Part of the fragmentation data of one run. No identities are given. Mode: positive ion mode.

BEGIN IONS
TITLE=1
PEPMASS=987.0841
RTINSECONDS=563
902.1036 7
902.6243 100
903.1260 91
903.6277 45
904.1301 22
904.6252 8
905.1298 4
END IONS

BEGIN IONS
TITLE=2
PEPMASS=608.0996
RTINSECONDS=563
81.0307 37
101.0965 53
117.0914 75
157.1019 41
175.1318 60
186.1219 90
215.1489 46
228.8207 40
244.1678 45
247.8305 83
267.1805 100
273.1897 58
305.8702 61
306.2068 45
325.2212 75
380.2522 41
389.2511 72
409.2670 36
447.2945 56
467.8163 42
505.3410 45
563.3766 41
END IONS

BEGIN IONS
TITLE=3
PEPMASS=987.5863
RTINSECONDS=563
337.1028 3
902.1161 4
902.5173 4
902.6233 100
902.8389 4
903.1291 92
903.6285 76
904.1290 28
904.6142 8
905.5378 4
983.5663 3
END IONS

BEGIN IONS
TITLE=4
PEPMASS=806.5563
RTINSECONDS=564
87.0418 7
99.0791 10
147.0546 7
191.1195 6
193.1611 7
264.1853 10
320.6590 7
325.2233 7
330.8174 7
357.2726 9
386.2439 6
467.3342 7
685.4891 6
754.1783 7
785.5814 6
802.6132 29
803.2418 6
803.5585 14
803.6174 18
804.0803 36
804.5781 31
806.5583 100
END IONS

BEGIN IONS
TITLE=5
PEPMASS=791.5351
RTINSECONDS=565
87.0440 11
101.0927 6
157.1215 35
177.1147 8
190.9021 10
235.1647 6
291.2104 7
313.1956 7
318.1158 7
332.2661 6
382.9124 6
388.2745 9
455.2316 6
747.5090 10
768.5414 8
769.5020 7
787.5693 7
788.5320 9
789.0497 36
789.1292 6
789.5630 45
791.5355 100
END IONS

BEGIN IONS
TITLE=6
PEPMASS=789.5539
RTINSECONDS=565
87.0430 26
99.0808 47
100.0855 15
117.0930 34
157.1134 14
160.9645 18
179.0685 18
190.9022 35
206.1283 21
232.1279 21
337.0988 19
445.2224 16
445.2505 19
692.6099 16
768.5388 23
785.5115 49
786.0256 55
786.5318 100
787.0336 39
787.5388 60
788.0502 46
789.5632 100
END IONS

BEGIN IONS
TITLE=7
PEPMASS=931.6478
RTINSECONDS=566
99.0774 4
175.1330 4
289.2027 4
313.2021 4
337.1061 8
389.2643 4
407.2998 5
447.2898 5
622.4254 4
679.4594 7
735.4902 4
737.5096 5
738.5132 4
844.5699 3
902.6274 4
927.6247 6
927.9062 3
928.1473 7
928.6829 5
929.1720 18
929.6644 15
931.6459 100
END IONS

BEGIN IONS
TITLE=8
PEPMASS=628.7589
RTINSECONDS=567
81.0308 5
99.0799 4
101.0920 5
108.0855 7
115.0777 4
117.0907 7
186.1264 6
190.9045 9
191.9040 4
215.1469 6
227.1161 4
233.1801 6
247.8272 8
344.9012 4
364.2527 4
371.2379 4
438.2951 7
467.3074 4
536.9504 4
563.3786 7
621.4258 5
628.7612 100
END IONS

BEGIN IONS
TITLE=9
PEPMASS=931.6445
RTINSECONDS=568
99.0810 2
117.0925 6
233.1752 3
273.1852 2
331.2173 2
337.0988 3
447.2989 3
563.3660 2
621.4183 2
680.4645 2
737.4952 2
738.5093 2
795.5443 3
796.5434 2
797.5468 2
912.6214 2
927.6716 2
928.1614 3
928.6616 7
929.1713 13
929.6691 12
931.6454 100
END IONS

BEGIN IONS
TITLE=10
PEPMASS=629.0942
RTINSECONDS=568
81.0295 2
99.0829 6
101.0935 3
117.0927 5
175.1291 5
186.1254 6
190.9017 4
247.8305 2
267.1688 3
270.2393 3
285.8411 2
302.2125 3
363.9240 3
389.2491 3
438.2947 4
447.2943 2
524.3519 3
563.3748 4
619.2997 2
621.4163 5
623.5715 2
629.0942 100
END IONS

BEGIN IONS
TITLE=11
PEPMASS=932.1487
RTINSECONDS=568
101.0933 2
117.0908 3
157.0984 1
175.1296 2
273.1895 1
331.2268 2
389.2425 2
447.2935 2
561.3570 1
563.3771 2
621.4111 2
679.4667 2
737.5020 2
795.5381 2
853.5900 2
928.1422 4
929.1700 21
929.5726 2
929.6715 18
930.1719 15
930.6396 18
932.1481 100
END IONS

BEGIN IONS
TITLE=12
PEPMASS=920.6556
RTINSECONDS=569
99.0807 29
117.0907 100
157.1207 28
175.1342 47
186.1233 31
215.1471 28
233.1743 46
244.1670 35
273.1881 35
302.2068 34
331.2237 26
563.3784 45
621.4199 34
677.9657 29
737.5084 40
789.9943 28
795.5396 27
853.5910 33
916.6279 57
917.1241 89
917.6239 43
918.1289 29
END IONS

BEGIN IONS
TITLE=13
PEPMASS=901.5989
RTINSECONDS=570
87.0430 12
115.0763 2
117.0918 3
175.1321 4
198.1236 2
203.1249 2
233.1783 2
261.1751 2
331.2236 2
407.3085 2
505.3326 2
842.9104 3
850.0774 2
878.5995 9
879.0956 12
879.6019 6
880.1028 2
897.9573 2
899.1223 21
899.2579 3
899.6185 26
901.5992 100
END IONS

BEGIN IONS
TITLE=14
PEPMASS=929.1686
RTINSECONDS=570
99.0805 23
117.0908 18
157.1259 21
175.1355 10
331.2269 11
371.2465 10
389.2500 16
447.2908 25
505.3325 12
563.3800 36
621.4184 29
679.4600 35
680.4653 14
737.5104 23
738.5138 16
795.5487 23
796.5568 14
853.5806 11
911.6285 11
921.1702 10
927.2092 14
929.1669 100
END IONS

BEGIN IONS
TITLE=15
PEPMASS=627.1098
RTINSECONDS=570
81.0303 70
117.0919 71
175.1352 54
186.1263 100
190.8989 35
233.1747 32
244.1653 31
248.1635 38
302.2080 31
302.7148 49
306.2147 46
325.2178 39
331.2173 35
344.8972 28
380.2487 28
389.2546 45
409.7601 29
438.3076 39
447.2937 51
505.3354 87
563.3738 28
621.4365 56
END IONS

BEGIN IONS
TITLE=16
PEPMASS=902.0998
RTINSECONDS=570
81.0301 1
87.0436 11
99.0800 3
117.0895 2
145.0869 3
203.1240 2
233.1763 2
379.2498 1
841.9120 2
842.2458 2
842.5802 2
878.5852 6
879.0900 5
879.5877 6
880.0958 3
899.1238 23
899.2935 3
899.6248 26
899.7586 2
899.9507 4
900.1320 17
902.1003 100
END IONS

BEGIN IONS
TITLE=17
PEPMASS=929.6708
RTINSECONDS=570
87.0446 11
115.0749 16
117.0909 14
175.1340 15
302.2097 11
313.1970 10
389.2562 15
447.2938 20
505.3353 26
563.3763 12
621.4200 29
679.4559 38
680.4724 10
737.5015 24
795.5474 22
796.5456 10
854.5872 14
911.6384 11
926.6910 11
927.1894 18
928.1368 10
929.6677 100
END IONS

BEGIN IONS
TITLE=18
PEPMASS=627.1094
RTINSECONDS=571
81.0303 44
99.0825 23
115.0760 42
117.0922 55
175.1348 73
186.1252 98
215.1394 23
233.1743 28
247.8320 65
305.8743 38
313.2038 32
331.2122 34
380.2486 28
389.2478 34
409.2690 22
447.2932 100
467.3033 38
467.8130 31
505.3374 48
563.3730 49
621.4224 59
627.1092 24
END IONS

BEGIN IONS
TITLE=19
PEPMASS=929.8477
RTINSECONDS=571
99.0974 13
115.0976 11
117.1136 20
157.1516 8
175.1681 9
233.2206 9
389.3213 12
447.3811 20
505.4327 16
561.4615 8
563.4805 23
621.5401 21
679.5950 17
680.5902 15
737.6455 19
795.7007 21
796.6912 8
853.7442 13
911.8026 9
927.3658 8
928.3391 11
929.8505 100
END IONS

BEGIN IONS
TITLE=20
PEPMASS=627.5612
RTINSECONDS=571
115.0970 38
117.1159 56
175.1683 37
186.1599 39
190.9407 31
215.1852 56
244.2122 36
247.8746 64
248.2123 42
267.2267 100
273.2351 37
306.2706 26
389.3242 69
438.3772 37
447.3742 65
467.3963 27
467.8977 30
505.4334 56
525.4517 46
563.4794 60
621.5388 59
627.5672 31
END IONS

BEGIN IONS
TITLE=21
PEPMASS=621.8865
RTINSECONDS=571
81.0457 52
99.0994 29
117.1128 100
157.1523 34
215.1846 32
233.2192 30
244.2128 50
247.8780 44
267.2272 58
273.2402 31
273.7442 43
302.2680 31
389.3282 32
409.3448 67
438.3697 39
447.3766 65
467.3945 32
496.4313 35
505.4319 38
618.8589 85
619.4871 91
619.5271 55
END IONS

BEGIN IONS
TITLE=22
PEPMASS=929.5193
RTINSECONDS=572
87.0780 5
99.1189 5
115.1183 7
117.1353 7
175.1993 8
233.2648 6
302.3231 4
389.4013 5
447.4633 12
505.5281 12
563.5925 11
621.6522 15
679.7181 18
680.7238 7
737.7816 12
738.7839 7
795.8474 15
853.9034 7
911.9670 6
927.0352 5
927.5461 12
929.5198 100
END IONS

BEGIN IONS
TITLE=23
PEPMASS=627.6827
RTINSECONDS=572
81.0621 49
117.1351 50
175.2027 36
186.1938 44
247.9225 71
267.2777 52
273.2897 62
286.9667 52
305.9902 60
325.3436 70
371.3814 52
389.3959 76
409.4178 46
438.4581 53
447.4623 62
496.5144 52
505.5308 43
506.5292 37
554.5844 35
563.5895 96
621.6463 100
622.6645 42
END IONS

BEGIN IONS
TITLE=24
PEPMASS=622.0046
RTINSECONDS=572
81.0613 72
99.1178 48
117.1353 100
175.1985 72
215.2294 64
244.2560 55
247.9261 69
248.2630 48
267.2809 49
273.2939 51
302.3228 67
371.3839 38
380.3970 43
389.4001 57
409.4229 50
447.4626 40
448.4699 36
467.4897 47
505.5259 56
563.5977 39
618.9780 40
619.5994 91
END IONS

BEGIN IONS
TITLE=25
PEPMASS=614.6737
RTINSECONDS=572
79.0939 18
81.0620 22
99.1183 20
108.1263 100
115.1195 28
117.1339 71
137.1600 40
157.1788 20
166.1917 55
175.2001 80
186.1929 28
195.8771 45
215.2309 25
233.2627 38
234.2673 20
273.2863 23
389.3905 17
447.4618 43
505.5351 23
563.5886 29
611.6197 24
612.1296 25
END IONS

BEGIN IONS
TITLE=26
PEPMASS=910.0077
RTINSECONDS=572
87.0778 27
99.1179 48
101.1332 18
108.1124 12
108.1261 20
115.1191 36
117.1359 91
157.1828 21
159.1973 20
166.1916 14
175.1988 100
204.2320 22
233.2642 51
233.7611 23
262.2953 32
262.7999 16
291.3298 42
320.3624 19
320.8618 12
340.3726 11
349.3943 40
417.4066 17
END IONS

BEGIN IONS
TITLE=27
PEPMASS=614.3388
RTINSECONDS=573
87.0735 24
99.1175 52
101.1307 20
108.1269 70
115.1173 13
117.1349 100
137.1589 26
157.1825 23
166.1918 22
175.2023 64
195.2227 15
195.8834 14
215.2298 32
233.2605 37
235.2473 15
291.3255 20
398.4348 15
447.4633 47
505.5302 15
563.5894 16
611.6161 22
612.1221 25
END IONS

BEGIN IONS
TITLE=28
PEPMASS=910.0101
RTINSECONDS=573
87.0759 62
99.1180 44
101.1345 60
108.1262 21
115.1199 30
117.1354 100
137.1613 20
157.1812 22
175.2009 96
176.2064 20
204.2293 32
229.2277 20
233.2616 82
234.2686 25
262.2944 57
262.7976 29
291.3275 38
292.3315 21
320.3578 28
349.3915 33
407.4553 28
483.5376 22
END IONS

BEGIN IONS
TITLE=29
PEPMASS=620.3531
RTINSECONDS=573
81.0617 44
99.1183 44
117.1351 69
175.1995 68
186.1961 47
215.2284 91
244.2598 80
247.9231 100
267.2797 67
302.3272 36
313.3203 48
331.3361 39
380.3883 75
389.3970 67
409.4223 40
438.4498 57
447.4671 97
448.4642 41
467.4825 68
496.5203 52
505.5274 76
563.5913 62
END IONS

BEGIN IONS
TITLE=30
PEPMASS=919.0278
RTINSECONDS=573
99.1181 57
101.1336 40
115.1194 33
117.1352 100
175.1989 62
215.2254 33
233.2621 37
244.2592 57
273.2928 64
302.3226 58
331.3550 32
389.3995 33
447.4569 30
505.5301 45
563.5941 57
621.6492 44
679.7196 60
737.7849 54
795.8430 39
853.9104 32
916.9683 77
917.4681 80
END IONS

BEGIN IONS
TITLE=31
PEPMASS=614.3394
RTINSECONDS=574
81.0620 28
87.0771 24
99.1184 58
108.1273 84
115.1178 39
117.1350 100
137.1591 55
166.1901 36
175.2006 58
186.1961 36
195.2224 62
195.8799 21
215.2335 55
233.2626 80
235.2504 23
244.2621 23
273.2918 34
389.3961 35
447.4653 35
563.5947 29
611.6224 34
612.6370 21
END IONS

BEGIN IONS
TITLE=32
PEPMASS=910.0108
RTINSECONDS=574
87.0773 32
99.1186 39
101.1344 29
108.1268 36
115.1174 19
117.1362 100
137.1592 21
157.1811 22
159.1994 24
166.1905 17
175.1994 91
204.2309 42
233.2639 79
233.7651 26
262.2961 54
291.3278 45
320.3583 15
349.3875 20
465.5186 13
483.5398 12
533.5298 11
893.9446 12
END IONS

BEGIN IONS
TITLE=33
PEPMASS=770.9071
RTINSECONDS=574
87.0767 40
117.1340 12
148.0608 9
203.2013 17
231.2464 10
244.2604 12
335.7132 11
337.2409 18
430.1868 10
456.5062 9
560.7568 15
561.7646 12
572.7544 29
573.7175 10
573.7668 20
590.7747 100
591.7764 32
592.7709 12
752.8973 86
753.8974 23
754.8986 12
767.7945 16
END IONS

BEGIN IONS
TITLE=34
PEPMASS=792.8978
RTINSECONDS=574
108.1295 5
117.1352 6
166.1582 6
172.1345 7
175.2004 6
190.9708 6
258.7605 5
338.2483 4
404.8957 4
467.4984 4
487.5069 6
626.5353 5
747.7541 6
788.8291 5
789.3707 6
789.8481 12
790.3590 5
790.8761 4
790.9661 7
791.1845 9
791.3319 7
792.8983 100
END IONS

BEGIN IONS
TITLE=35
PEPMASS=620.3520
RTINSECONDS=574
81.0618 58
99.1168 42
117.1360 69
175.2019 48
186.1955 44
206.2187 36
233.2640 40
247.9236 100
248.2595 52
273.2924 75
351.3530 35
371.3792 42
380.3923 40
380.8900 34
389.4002 73
409.4234 54
409.9331 36
438.4567 55
447.4638 80
467.4879 47
496.5219 39
505.5255 74
END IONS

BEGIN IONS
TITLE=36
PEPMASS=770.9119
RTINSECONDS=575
87.0777 11
101.1340 10
115.1159 8
117.1354 19
175.2007 22
233.2658 10
244.2622 8
258.2651 8
262.2829 7
262.3201 14
365.2758 9
572.7639 16
574.7632 8
590.7747 77
591.7815 28
592.7964 9
608.7833 14
752.8892 100
753.8958 50
754.9028 8
767.5547 8
767.8160 15
END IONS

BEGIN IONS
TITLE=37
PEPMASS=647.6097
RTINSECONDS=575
99.1189 3
255.0531 3
337.2317 100
338.2342 13
365.2722 4
629.6699 4
645.7213 3
647.6139 49
END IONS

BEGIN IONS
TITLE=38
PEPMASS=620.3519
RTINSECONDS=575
81.0627 60
117.1350 100
157.1639 58
175.1996 47
186.1942 57
215.2256 46
244.2597 67
247.9243 70
273.2934 40
313.3153 42
331.3322 36
351.3637 36
389.4006 68
409.4248 87
438.4581 75
447.4638 58
467.4889 57
496.5193 38
505.5267 69
525.5529 33
563.5904 52
573.5730 38
END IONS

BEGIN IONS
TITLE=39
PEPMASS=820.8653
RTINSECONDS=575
99.1208 11
121.0794 7
155.1626 5
157.1774 6
166.1941 6
175.1975 14
190.9738 7
224.2513 6
233.2757 6
234.2668 6
235.2475 7
255.0458 8
286.1993 5
337.2325 13
769.8142 7
797.8835 10
816.8803 9
817.5234 7
818.3833 42
818.8983 25
819.3450 8
820.8671 100
END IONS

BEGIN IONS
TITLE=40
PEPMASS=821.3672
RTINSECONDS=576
99.1175 14
115.1197 7
117.1347 6
175.2008 17
233.2644 14
235.2434 6
235.7444 5
291.3244 6
293.3123 7
337.2308 13
349.3921 7
407.4552 7
429.4547 9
527.5564 6
764.4801 6
765.1663 5
797.8531 6
798.3561 10
818.3821 40
818.8859 55
819.3898 26
821.3665 100
END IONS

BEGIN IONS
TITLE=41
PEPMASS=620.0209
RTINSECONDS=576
81.0623 46
99.1185 26
117.1364 82
157.1634 35
157.1820 25
175.2000 26
186.1938 43
215.2305 29
228.9033 25
233.2629 31
244.2603 61
247.9215 33
267.2800 54
351.3563 32
389.4005 63
409.4221 61
409.9271 27
438.4523 40
438.9598 25
447.4647 100
467.4870 44
505.5327 69
END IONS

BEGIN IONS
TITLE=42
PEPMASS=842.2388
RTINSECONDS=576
99.1203 4
157.1835 7
175.2009 5
233.2442 4
313.3186 7
337.2325 21
338.2383 9
344.7031 4
409.4276 6
438.9497 7
467.9838 5
525.5482 4
565.7499 4
699.7447 6
783.4830 7
784.1564 4
795.8480 5
799.0952 4
838.9596 5
840.2530 10
840.5948 16
842.2382 100
END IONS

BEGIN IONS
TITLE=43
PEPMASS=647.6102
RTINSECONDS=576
337.2341 100
338.2375 10
349.3905 3
647.6044 23
END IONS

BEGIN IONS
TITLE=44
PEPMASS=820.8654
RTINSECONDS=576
87.0768 4
99.1171 11
115.1193 5
117.1349 8
118.1430 4
157.1817 9
158.1886 6
206.2119 5
233.2692 12
291.3302 5
293.3150 4
337.2323 5
764.4677 5
765.1464 5
797.8624 5
798.3651 7
816.8926 8
817.3769 5
817.8895 5
818.3882 29
818.8898 30
820.8636 100
END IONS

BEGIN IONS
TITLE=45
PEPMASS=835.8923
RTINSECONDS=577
81.0607 9
87.0766 17
99.1174 18
117.1344 21
186.1933 9
337.2317 23
344.6957 8
409.4200 12
467.4898 18
496.5151 10
497.0198 8
505.5239 10
525.5491 11
526.0486 10
612.6437 7
661.6979 9
679.7134 11
737.7807 8
784.1616 12
795.8503 17
833.9091 11
835.8981 100
END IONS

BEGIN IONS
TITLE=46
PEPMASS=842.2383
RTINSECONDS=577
175.1968 6
195.8762 4
273.7969 4
337.2317 22
338.2337 8
351.3575 4
467.4946 4
505.5327 7
525.5485 5
700.2503 5
737.7990 4
757.3085 5
783.1633 4
783.8101 5
784.4995 13
826.5815 4
833.5956 4
837.9123 4
839.9068 7
840.2455 27
840.5820 26
842.2385 100
END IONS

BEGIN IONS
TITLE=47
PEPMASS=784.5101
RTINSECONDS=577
87.0766 58
99.1193 29
203.2060 22
206.2193 27
291.3183 18
319.3427 19
325.3549 19
337.2403 15
341.3206 19
487.5151 17
780.7488 17
780.7955 19
780.8459 17
781.1906 19
781.4981 79
781.7736 17
781.8318 100
782.1568 47
782.2426 27
782.4061 19
782.5002 56
782.8547 38
END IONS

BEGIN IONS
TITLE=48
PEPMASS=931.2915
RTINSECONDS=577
87.0604 10
175.1660 8
302.2682 7
389.3252 6
447.3788 9
505.4311 15
563.4783 8
621.5393 13
679.5889 13
680.5808 7
737.6404 16
738.6477 6
795.6918 6
853.7484 8
907.7865 9
908.3132 5
911.7904 8
927.3737 7
928.3181 25
928.8143 31
929.3403 100
931.3010 99
END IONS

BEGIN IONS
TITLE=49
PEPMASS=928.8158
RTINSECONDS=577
81.0468 32
87.0590 65
117.1142 78
233.2171 39
302.2640 26
313.2490 26
331.2749 30
389.3268 66
447.3721 36
505.4307 61
563.4808 43
564.4835 31
621.5370 74
679.5900 100
680.5949 26
737.6408 62
738.6451 27
795.6989 64
907.7917 65
925.8583 31
926.8571 36
928.8242 77
END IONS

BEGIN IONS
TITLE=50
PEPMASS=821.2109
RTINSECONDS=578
99.0998 8
157.1529 19
175.1647 16
204.1918 6
233.2139 8
235.2013 10
264.2302 11
291.2745 7
337.1632 7
508.4442 6
549.1418 7
651.6116 7
776.5853 6
776.6573 7
797.7008 15
798.2039 11
798.7103 5
817.7227 9
818.2404 29
818.7332 16
819.2302 13
821.2119 100
END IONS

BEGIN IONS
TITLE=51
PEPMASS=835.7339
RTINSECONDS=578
87.0608 13
99.0982 10
117.1145 17
186.1650 9
233.2208 12
264.2310 8
302.2627 9
325.2827 10
337.1726 12
363.9793 9
371.3148 9
409.3414 9
447.3765 12
496.4211 8
505.4437 8
525.4617 15
563.4822 9
783.3414 12
784.0079 8
833.2596 18
833.7489 19
835.7340 100
END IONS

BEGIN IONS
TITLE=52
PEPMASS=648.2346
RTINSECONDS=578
81.0453 4
215.1871 4
244.2135 3
267.2275 3
337.1695 100
338.1725 16
389.3181 4
645.6301 4
646.5486 4
648.2307 39
END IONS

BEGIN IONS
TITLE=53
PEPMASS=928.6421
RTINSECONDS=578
81.0275 15
87.0442 61
115.0743 14
117.0907 32
157.1204 24
175.1327 25
447.2977 17
505.3341 30
563.3708 34
621.4158 21
679.4614 28
680.4716 18
737.5005 44
795.5428 40
907.6119 28
908.1165 32
908.6130 21
909.1249 19
925.6622 20
926.1863 15
926.6854 15
928.6456 100
END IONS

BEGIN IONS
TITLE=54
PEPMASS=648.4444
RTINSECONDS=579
87.0442 4
117.0908 4
175.1309 3
186.1232 5
247.1593 5
267.1804 7
337.1048 100
338.1077 23
409.2599 4
603.4080 5
646.9271 3
648.4412 74
END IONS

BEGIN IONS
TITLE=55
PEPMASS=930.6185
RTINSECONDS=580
87.0442 10
117.0907 3
175.1354 3
203.1280 2
233.1744 2
447.2965 2
505.3305 2
563.3712 2
621.4231 4
679.4625 2
680.4545 2
795.5552 2
853.5797 2
907.6146 7
908.1249 4
908.6225 5
909.6224 2
927.1904 2
927.6779 2
928.1448 27
928.6436 30
930.6221 100
END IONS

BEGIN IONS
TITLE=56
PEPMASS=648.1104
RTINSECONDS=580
115.0742 5
117.0925 7
186.1268 4
215.1442 4
244.1644 3
247.8318 5
248.1626 3
267.1873 7
337.0534 4
337.1058 100
338.1068 11
447.2887 4
467.3160 4
505.3346 3
646.1263 3
648.1101 93
END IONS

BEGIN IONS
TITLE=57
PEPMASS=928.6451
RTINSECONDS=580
87.0436 45
117.0907 13
203.1267 11
233.1760 7
389.2494 7
417.2465 7
447.3051 10
563.3749 14
621.4274 12
649.4131 8
679.4639 16
680.4564 7
737.4903 8
795.5572 7
843.5601 8
907.6235 38
908.1211 30
908.6156 17
925.6627 14
926.1757 18
926.6699 11
928.6423 100
END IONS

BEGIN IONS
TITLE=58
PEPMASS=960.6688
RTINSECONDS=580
115.0739 2
117.0900 2
273.1811 2
337.1071 4
365.1415 2
447.2808 2
505.3371 5
621.4225 3
677.4507 3
737.5049 2
792.6027 3
793.5995 2
796.5514 2
836.5972 2
858.2076 2
873.5762 3
911.6394 2
957.1898 4
957.6874 7
958.1919 13
958.6940 10
960.6687 100
END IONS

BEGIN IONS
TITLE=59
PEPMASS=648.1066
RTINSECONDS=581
81.0314 5
117.0915 4
186.1232 4
215.1362 2
215.1593 2
228.8214 2
233.1727 2
267.1811 2
273.1852 2
302.2105 2
325.2193 3
337.1049 49
338.1058 5
360.7573 2
371.2388 3
380.2446 2
409.2686 2
447.2931 2
505.3279 2
621.4330 2
646.4280 5
648.1093 100
END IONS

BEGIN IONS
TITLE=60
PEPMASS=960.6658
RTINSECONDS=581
87.0435 2
331.2155 2
337.1099 2
389.2497 2
447.2894 3
505.3396 2
563.3720 2
621.4113 2
679.4645 2
737.5066 2
795.5458 1
853.5888 3
911.6226 2
912.6192 3
930.6094 2
956.9890 2
957.1857 2
958.1061 3
958.1866 10
958.6230 2
958.6985 13
960.6651 100
END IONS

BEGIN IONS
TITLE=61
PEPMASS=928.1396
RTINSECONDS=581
87.0439 51
117.0897 16
203.1277 7
255.1607 9
329.1931 8
331.2151 9
389.2594 8
563.3699 9
589.3682 7
621.4191 14
622.4207 6
649.3987 8
879.6022 11
885.1265 6
907.6076 26
908.1127 31
908.6188 15
909.1196 6
924.6252 6
925.6754 20
926.1761 8
928.1417 100
END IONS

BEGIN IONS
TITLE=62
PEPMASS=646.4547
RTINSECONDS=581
117.0899 20
175.1330 13
186.1205 13
233.1705 11
244.1705 19
247.8294 26
248.1650 11
267.1744 19
287.1945 10
287.8604 11
302.2130 16
331.2122 15
337.1028 100
380.2434 10
389.2531 19
438.2885 13
445.2795 12
447.2960 25
563.3697 12
621.4097 20
646.4469 17
END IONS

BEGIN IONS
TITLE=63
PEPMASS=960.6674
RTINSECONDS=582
99.0802 3
117.0910 2
175.1322 2
233.1754 1
302.2072 1
337.1013 3
389.2512 2
447.2910 1
563.3774 2
679.4587 2
737.5015 2
793.5161 1
795.5466 4
853.5788 2
911.6319 2
949.6860 1
957.1623 1
957.1974 1
957.6727 3
958.1891 18
958.6971 16
960.6663 100
END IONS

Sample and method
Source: Homo sapiens
Mass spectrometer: maXis
Preparation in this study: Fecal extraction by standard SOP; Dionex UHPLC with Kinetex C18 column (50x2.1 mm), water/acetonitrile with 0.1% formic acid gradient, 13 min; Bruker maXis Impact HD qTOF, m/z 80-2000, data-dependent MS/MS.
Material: feces
Project: Danone fermentation study
